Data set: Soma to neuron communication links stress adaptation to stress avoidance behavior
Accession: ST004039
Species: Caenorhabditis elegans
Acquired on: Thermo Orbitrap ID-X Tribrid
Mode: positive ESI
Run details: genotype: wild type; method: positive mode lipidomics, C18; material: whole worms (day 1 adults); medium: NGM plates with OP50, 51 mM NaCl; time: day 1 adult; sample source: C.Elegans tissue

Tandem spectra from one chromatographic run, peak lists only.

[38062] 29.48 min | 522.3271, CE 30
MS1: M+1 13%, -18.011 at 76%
#Mass,norm. int.
59.0604,922
99.0435,1000
113.0592,833
123.0811,938
169.0940,921
174.0952,898
411.3350,834
424.9625,816

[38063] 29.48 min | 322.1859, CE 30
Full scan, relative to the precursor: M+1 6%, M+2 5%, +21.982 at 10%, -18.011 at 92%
#Mass,norm. int.
85.0211,733
99.0441,1000
136.4325,745
300.0204,749

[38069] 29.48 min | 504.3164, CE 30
#Mass,norm. int.
57.1817,461
70.0763,467
74.8624,389
76.2643,404
78.8222,390
88.1119,1000
107.6884,362
130.6664,400
230.6208,412

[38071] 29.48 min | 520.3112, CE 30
#Mass,norm. int.
59.0605,1000
77.5030,848
91.5793,1000

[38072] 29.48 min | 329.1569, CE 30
#Mass,norm. int.
66.0841,625
123.0815,643
213.2532,673
304.1094,571
329.1570,1000

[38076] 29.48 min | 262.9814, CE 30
#Mass,norm. int.
104.9919,1000
125.8350,205
203.1745,175
256.1123,173

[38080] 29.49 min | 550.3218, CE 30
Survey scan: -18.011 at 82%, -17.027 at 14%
#Mass,norm. int.
59.0604,1000
83.3679,658
102.5153,719
276.6402,667
276.9930,730
331.7976,707

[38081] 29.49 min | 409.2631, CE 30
#Mass,norm. int.
58.8904,886
183.8518,1000
201.2960,947
244.6935,945

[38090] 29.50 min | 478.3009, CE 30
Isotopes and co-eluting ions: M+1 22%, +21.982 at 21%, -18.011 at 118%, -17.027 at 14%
#Mass,norm. int.
62.9104,724
83.8973,703
95.9922,691
97.0649,1000
99.0440,815
113.0603,806
159.0100,674
470.4999,799

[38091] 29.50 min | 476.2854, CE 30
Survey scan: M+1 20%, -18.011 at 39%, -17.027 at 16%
#Mass,norm. int.
54.0275,734
68.9940,551
74.0963,685
88.1120,1000
97.0649,588

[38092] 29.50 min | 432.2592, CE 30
#Mass,norm. int.
88.1120,1000
99.0438,294
111.0802,199
113.0591,378

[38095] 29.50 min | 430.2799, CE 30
#Mass,norm. int.
88.1122,1000
140.0494,365
150.1128,347
373.6790,369
417.8927,399

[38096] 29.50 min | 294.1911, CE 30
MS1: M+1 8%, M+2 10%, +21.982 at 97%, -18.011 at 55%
#Mass,norm. int.
50.1756,752
65.8246,875
67.9817,757
70.7594,904
77.8968,1000
104.0005,805
129.4545,823
142.2541,847
148.7103,800

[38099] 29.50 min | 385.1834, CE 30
#Mass,norm. int.
49.9990,613
59.0606,746
88.1123,741
92.0155,588
97.0647,1000

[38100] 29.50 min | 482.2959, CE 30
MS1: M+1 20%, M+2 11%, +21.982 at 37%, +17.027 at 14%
#Mass,norm. int.
362.1969,849
438.1427,839
463.4565,1000
464.7547,860

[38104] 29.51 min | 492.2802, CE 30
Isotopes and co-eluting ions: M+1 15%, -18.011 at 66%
#Mass,norm. int.
74.0963,842
88.1122,1000
97.0646,729
123.0794,674
159.9426,556
181.8824,617
218.9394,573
232.1520,680
270.2506,613

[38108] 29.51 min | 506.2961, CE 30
#Mass,norm. int.
59.0606,436
62.0006,414
88.1120,1000
99.0436,384
113.0598,366
397.1010,374
488.2550,351

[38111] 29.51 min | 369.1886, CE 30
#Mass,norm. int.
123.0800,839
245.1167,1000
263.9039,900
284.0668,849

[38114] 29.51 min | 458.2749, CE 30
#Mass,norm. int.
88.1117,1000
210.9043,553
272.0812,582
386.9016,537

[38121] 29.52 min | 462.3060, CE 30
#Mass,norm. int.
58.0791,341
59.0603,416
88.1119,1000
99.0440,563
102.1278,383
113.0597,380
158.8241,367
238.2946,347
254.7543,368

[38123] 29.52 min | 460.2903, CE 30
#Mass,norm. int.
59.0603,458
65.0414,385
68.9769,385
88.1120,1000
119.0857,417
434.9679,416

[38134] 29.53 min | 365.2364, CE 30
#Mass,norm. int.
55.6287,1000
61.7129,887
85.7381,984
94.0860,965
102.2543,954
331.3017,961

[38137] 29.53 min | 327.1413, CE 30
#Mass,norm. int.
55.8863,926
64.3593,887
71.7083,1000
111.3728,782
127.2803,904
186.9780,808

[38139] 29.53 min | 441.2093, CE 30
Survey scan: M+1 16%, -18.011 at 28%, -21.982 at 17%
#Mass,norm. int.
61.7262,897
119.6456,915
126.9059,831
134.0281,926
219.5377,1000
353.0574,941

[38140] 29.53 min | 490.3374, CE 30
#Mass,norm. int.
88.1120,1000
97.0650,366
123.0806,347
173.9710,279
282.3051,325

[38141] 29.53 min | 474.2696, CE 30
#Mass,norm. int.
59.0600,424
88.1121,1000
97.0645,805
123.0802,500
363.1691,434

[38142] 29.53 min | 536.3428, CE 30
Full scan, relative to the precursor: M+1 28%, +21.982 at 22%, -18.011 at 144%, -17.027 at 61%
#Mass,norm. int.
59.0603,1000
75.0719,790
76.7089,818
81.3032,858
120.6004,807
177.4260,938
196.4820,843

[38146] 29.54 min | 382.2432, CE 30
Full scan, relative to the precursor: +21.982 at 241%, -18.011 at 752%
#Mass,norm. int.
54.6498,927
70.7674,925
93.2205,983
132.2101,912
138.5059,966
210.2549,1000

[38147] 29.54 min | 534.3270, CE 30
#Mass,norm. int.
74.0962,518
88.1120,1000
92.2658,521
106.2962,446
108.6610,487

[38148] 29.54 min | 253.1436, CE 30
#Mass,norm. int.
56.5634,815
91.4027,870
101.3736,784
113.1403,798
175.1678,956
181.5055,1000
